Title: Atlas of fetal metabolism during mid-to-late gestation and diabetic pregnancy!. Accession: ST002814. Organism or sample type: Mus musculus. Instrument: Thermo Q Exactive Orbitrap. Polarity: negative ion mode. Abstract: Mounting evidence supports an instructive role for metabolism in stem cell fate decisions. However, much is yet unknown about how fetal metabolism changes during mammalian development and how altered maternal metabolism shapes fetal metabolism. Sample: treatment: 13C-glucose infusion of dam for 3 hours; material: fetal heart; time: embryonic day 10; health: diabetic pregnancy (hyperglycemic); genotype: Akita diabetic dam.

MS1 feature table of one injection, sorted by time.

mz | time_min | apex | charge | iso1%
253.1446 | 22.90 | 3.0e4 | - | -
377.9830 | 22.90 | 2.8e4 | - | -
195.9053 | 22.90 | 2.5e4 | - | -
207.1386 | 22.90 | 2.3e4 | - | -
156.9541 | 22.90 | 2.1e4 | - | -
312.9146 | 22.90 | 2.1e4 | - | -
498.8296 | 22.90 | 1.5e4 | - | -
388.8917 | 22.90 | 1.4e4 | - | -
234.1497 | 22.90 | 1.2e4 | - | -
154.9464 | 22.96 | 1.3e5 | - | -
173.9568 | 22.96 | 9.1e4 | 1 | 15
290.0294 | 22.96 | 7.5e4 | - | -
174.9539 | 22.96 | 6.0e4 | - | -
189.1310 | 22.96 | 5.0e4 | - | -
414.8451 | 22.96 | 4.7e4 | - | -
148.9515 | 22.96 | 3.9e4 | - | -
272.0189 | 22.96 | 3.6e4 | - | -
485.1339 | 22.96 | 2.6e4 | - | -
299.2592 | 22.96 | 2.4e4 | - | -
499.1490 | 22.96 | 2.2e4 | - | -
233.9240 | 22.96 | 2.1e4 | - | -
236.1656 | 22.96 | 1.6e4 | - | -
327.9851 | 22.96 | 1.5e4 | - | -
133.9907 | 22.96 | 1.5e4 | - | -
167.0529 | 22.96 | 1.4e4 | - | -
213.0117 | 22.96 | 1.3e4 | - | -
281.1606 | 22.96 | 1.2e4 | - | -
120.0655 | 22.96 | 1.1e4 | - | -
232.9244 | 23.01 | 1.2e5 | - | -
235.1813 | 23.01 | 1.0e5 | 1 | 13
194.9395 | 23.01 | 4.4e4 | - | -
247.1816 | 23.01 | 4.4e4 | - | -
278.1874 | 23.01 | 2.8e4 | - | -
208.9343 | 23.01 | 2.5e4 | - | -
310.9022 | 23.01 | 2.5e4 | - | -
248.1655 | 23.01 | 2.5e4 | - | -
160.0758 | 23.01 | 2.5e4 | - | -
79.9557 | 23.01 | 2.2e4 | - | -
133.0647 | 23.01 | 1.8e4 | - | -
155.9460 | 23.01 | 1.5e4 | - | -
361.2601 | 23.01 | 1.4e4 | - | -
226.1808 | 23.01 | 1.4e4 | - | -
471.1177 | 23.01 | 1.3e4 | - | -
356.0009 | 23.01 | 1.2e4 | - | -
235.9533 | 23.07 | 6.7e4 | - | -
182.9310 | 23.07 | 5.7e4 | - | -
123.9010 | 23.07 | 2.3e4 | - | -
420.8544 | 23.07 | 2.3e4 | - | -
313.9311 | 23.07 | 1.8e4 | - | -
167.1181 | 23.07 | 1.6e4 | - | -
167.0816 | 23.07 | 1.4e4 | - | -
376.8907 | 23.07 | 1.1e4 | - | -
182.9551 | 23.12 | 1.2e5 | - | -
248.9732 | 23.12 | 4.5e4 | - | -
114.9351 | 23.12 | 4.2e4 | - | -
116.9333 | 23.12 | 2.4e4 | - | -
163.1118 | 23.12 | 2.0e4 | - | -
158.9108 | 23.12 | 1.8e4 | - | -
94.9689 | 23.18 | 2.2e4 | - | -
160.9106 | 23.18 | 1.7e4 | - | -
182.8968 | 23.24 | 8.6e4 | - | -
184.9518 | 23.24 | 4.0e4 | - | -
120.0443 | 23.24 | 3.2e4 | - | -
182.9944 | 23.24 | 2.4e4 | - | -
496.8370 | 23.24 | 1.5e4 | - | -
411.0898 | 23.29 | 3.9e4 | - | -
398.8728 | 23.29 | 2.9e4 | - | -
94.9893 | 23.29 | 2.6e4 | - | -
96.9763 | 23.35 | 8.0e4 | - | -
184.9873 | 23.35 | 4.3e4 | - | -
182.9383 | 23.42 | 1.2e5 | - | -
79.9557 | 23.42 | 2.2e4 | - | -
127.9471 | 23.42 | 1.5e4 | - | -
126.9039 | 23.42 | 1.1e4 | - | -
184.9325 | 23.48 | 4.1e4 | - | -
96.9836 | 23.48 | 2.2e4 | - | -
380.8623 | 23.48 | 1.4e4 | - | -
414.8757 | 23.48 | 1.2e4 | - | -
436.8575 | 23.48 | 1.2e4 | - | -
182.9354 | 23.53 | 1.3e5 | - | -
182.9272 | 23.53 | 3.2e4 | - | -
94.9692 | 23.53 | 2.5e4 | - | -
335.9021 | 23.60 | 2.7e4 | - | -
135.9440 | 23.65 | 3.0e5 | - | -
166.0295 | 23.65 | 1.8e4 | - | -
94.9546 | 23.65 | 1.6e4 | - | -
167.0528 | 23.65 | 1.3e4 | - | -
182.9244 | 23.71 | 1.9e4 | - | -
183.0311 | 23.78 | 6.7e4 | - | -
139.9370 | 23.78 | 2.0e4 | - | -
184.8956 | 23.78 | 1.7e4 | - | -
182.9554 | 23.84 | 1.3e5 | - | -
79.9557 | 23.84 | 2.4e4 | - | -
94.9766 | 23.84 | 1.8e4 | - | -
282.9109 | 23.84 | 1.3e4 | - | -
137.9395 | 23.90 | 1.3e5 | - | -
336.8984 | 23.90 | 8.4e4 | - | -
182.9970 | 23.90 | 5.6e4 | - | -
182.9479 | 23.90 | 4.3e4 | - | -
184.9373 | 23.90 | 4.0e4 | - | -
184.9258 | 23.90 | 1.6e4 | - | -
186.9328 | 23.90 | 1.6e4 | - | -
182.8993 | 23.95 | 6.4e4 | - | -
169.0858 | 23.95 | 1.2e4 | - | -
167.0526 | 23.95 | 1.2e4 | - | -
94.9696 | 24.02 | 2.5e4 | - | -
94.9824 | 24.02 | 1.5e4 | - | -
338.8952 | 24.02 | 1.4e4 | - | -
185.0269 | 24.08 | 4.1e4 | - | -
184.9273 | 24.08 | 1.5e4 | - | -
184.9777 | 24.08 | 1.3e4 | - | -
183.0289 | 24.14 | 1.2e5 | - | -
182.9804 | 24.14 | 4.8e4 | - | -
182.9436 | 24.14 | 4.2e4 | - | -
95.0037 | 24.14 | 2.1e4 | - | -
398.0208 | 24.14 | 1.2e4 | - | -
135.9440 | 24.20 | 3.4e5 | - | -
94.9829 | 24.20 | 1.7e4 | - | -
381.9051 | 24.20 | 1.3e4 | - | -
169.0849 | 24.20 | 1.2e4 | - | -
302.9279 | 24.26 | 4.2e4 | - | -
396.0255 | 24.26 | 2.2e4 | - | -
462.8541 | 24.26 | 1.4e4 | - | -
439.8756 | 24.32 | 1.7e4 | - | -
480.8648 | 24.32 | 1.6e4 | - | -
424.9126 | 24.32 | 1.3e4 | - | -
184.9521 | 24.38 | 4.2e4 | - | -
440.8722 | 24.38 | 2.6e4 | - | -
166.0318 | 24.38 | 1.8e4 | - | -
213.0151 | 24.38 | 1.1e4 | - | -
106.0399 | 24.44 | 8.0e4 | - | -
182.8962 | 24.44 | 6.6e4 | - | -
136.9475 | 24.44 | 1.5e4 | - | -
182.9379 | 24.50 | 1.3e5 | - | -
483.8825 | 24.50 | 1.3e4 | - | -
167.0528 | 24.62 | 2.0e4 | - | -
216.9645 | 24.62 | 1.3e4 | - | -
145.0859 | 24.62 | 1.1e4 | - | -
321.8951 | 24.62 | 1.1e4 | - | -
380.9055 | 24.68 | 4.7e4 | - | -
484.8793 | 24.68 | 1.5e4 | - | -
301.9316 | 24.74 | 1.9e4 | - | -
346.9350 | 24.74 | 1.5e4 | - | -
172.0972 | 24.74 | 1.2e4 | - | -
213.1490 | 24.74 | 1.2e4 | - | -
263.9471 | 24.74 | 1.1e4 | - | -
185.0269 | 24.80 | 3.7e4 | - | -
379.9090 | 24.80 | 2.5e4 | - | -
184.9852 | 24.80 | 2.1e4 | - | -
320.9385 | 24.80 | 1.3e4 | - | -
183.0306 | 24.86 | 7.3e4 | - | -
182.8986 | 24.98 | 7.3e4 | - | -
182.9302 | 24.98 | 5.8e4 | - | -
183.0278 | 25.04 | 7.5e4 | - | -
184.9523 | 25.04 | 4.1e4 | - | -
241.9648 | 25.04 | 2.3e4 | - | -
186.0763 | 25.11 | 1.2e4 | - | -
194.9053 | 25.17 | 5.5e4 | - | -
237.1341 | 25.17 | 1.7e4 | - | -
114.9351 | 25.23 | 2.7e4 | - | -
327.1803 | 25.23 | 1.2e4 | - | -
166.0390 | 25.29 | 1.1e4 | - | -
182.9910 | 25.35 | 1.4e5 | - | -
184.9434 | 25.35 | 1.6e4 | - | -
184.9878 | 25.41 | 5.2e4 | - | -
182.9975 | 25.41 | 5.0e4 | - | -
166.0764 | 25.41 | 2.8e4 | - | -
113.0345 | 25.41 | 1.2e4 | - | -
184.9316 | 25.47 | 4.6e4 | - | -
184.9372 | 25.47 | 2.7e4 | - | -
94.9763 | 25.47 | 1.1e4 | - | -
139.0060 | 25.53 | 4.2e4 | - | -
182.9355 | 25.59 | 1.5e5 | - | -
79.9557 | 25.59 | 2.7e4 | - | -
166.0608 | 25.65 | 1.9e4 | - | -
109.0396 | 25.71 | 1.2e4 | - | -
401.8906 | 25.71 | 1.1e4 | - | -
182.9985 | 25.83 | 4.8e4 | - | -
261.1132 | 25.83 | 1.3e4 | - | -
167.0528 | 25.89 | 2.1e4 | - | -
184.9930 | 25.95 | 1.4e4 | - | -
184.9337 | 26.01 | 4.7e4 | - | -
166.0303 | 26.01 | 2.9e4 | - | -
94.9697 | 26.01 | 1.8e4 | - | -
182.9381 | 26.07 | 1.4e5 | - | -
184.9521 | 26.07 | 4.1e4 | - | -
184.9892 | 26.13 | 5.0e4 | - | -
167.0528 | 26.13 | 2.0e4 | - | -
116.9274 | 26.19 | 1.3e5 | - | -
194.9054 | 26.19 | 4.9e4 | - | -
182.9283 | 26.37 | 4.2e4 | - | -
184.8935 | 26.37 | 3.9e4 | - | -
183.0273 | 26.43 | 6.9e4 | - | -
79.9557 | 26.43 | 3.0e4 | - | -
182.9839 | 26.61 | 1.9e4 | - | -
182.9248 | 26.61 | 1.3e4 | - | -
116.9274 | 26.66 | 2.1e5 | - | -
194.9052 | 26.66 | 8.0e4 | - | -
184.9529 | 26.66 | 3.8e4 | - | -
167.0529 | 26.66 | 2.1e4 | - | -
182.9309 | 26.72 | 5.2e4 | - | -
166.0478 | 26.72 | 1.8e4 | - | -
100.9844 | 26.78 | 3.2e5 | - | -
169.0863 | 26.84 | 1.2e4 | - | -
182.9377 | 26.90 | 1.5e5 | - | -
106.0399 | 26.90 | 5.4e4 | - | -
166.0318 | 26.90 | 2.1e4 | - | -
109.0396 | 26.90 | 1.5e4 | - | -
165.9979 | 26.96 | 2.5e4 | - | -
94.9549 | 26.96 | 1.5e4 | - | -
184.9522 | 27.02 | 3.7e4 | - | -
79.9557 | 27.14 | 3.0e4 | - | -
94.9701 | 27.14 | 1.4e4 | - | -
182.9878 | 27.20 | 1.5e5 | - | -
184.9310 | 27.20 | 4.6e4 | - | -
169.0857 | 27.20 | 1.2e4 | - | -
184.9333 | 27.25 | 5.4e4 | - | -
184.9956 | 27.49 | 1.7e4 | - | -
184.9861 | 27.55 | 4.1e4 | - | -
166.0781 | 27.72 | 3.1e4 | - | -
182.9925 | 27.78 | 1.2e5 | - | -
